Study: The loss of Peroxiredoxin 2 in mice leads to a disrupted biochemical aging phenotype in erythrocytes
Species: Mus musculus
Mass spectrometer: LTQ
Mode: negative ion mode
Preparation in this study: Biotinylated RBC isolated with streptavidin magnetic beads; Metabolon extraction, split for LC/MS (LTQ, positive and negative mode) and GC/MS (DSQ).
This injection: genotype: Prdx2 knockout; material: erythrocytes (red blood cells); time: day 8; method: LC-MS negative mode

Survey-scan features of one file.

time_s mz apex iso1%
32 364.9 2.7e4 14
33 265.0 5.0e5 4
33 132.1 1.1e5 -
33 339.0 6.8e4 6
33 530.8 5.8e4 7
34 450.8 3.1e4 -
34 185.0 1.4e5 5
34 167.0 2.5e4 -
35 362.8 3.5e4 -
35 354.1 1.7e4 -
36 282.9 3.2e4 -
36 380.7 1.7e4 -
36 169.0 5.5e4 9
36 269.0 2.0e4 10
36 229.1 1.6e4 -
36 195.0 3.0e5 -
36 292.9 1.5e5 2
36 390.7 1.1e5 -
36 143.0 9.3e4 5
36 488.5 5.7e4 -
36 171.1 4.6e4 -
36 586.5 2.7e4 -
36 364.7 2.5e4 -
36 130.1 2.3e4 -
36 366.8 2.0e4 -
37 506.1 3.4e4 14
37 603.6 1.7e4 -
37 252.6 1.5e4 -
38 708.8 8.9e4 31
38 806.7 2.9e4 26
38 146.1 2.3e4 -
38 611.1 2.0e5 26
38 207.0 2.7e4 -
38 306.0 2.4e4 -
38 133.0 2.0e5 -
38 302.9 3.5e4 -
38 460.5 2.6e4 -
39 462.5 4.6e4 -
39 517.3 3.2e4 -
39 514.9 3.2e4 -
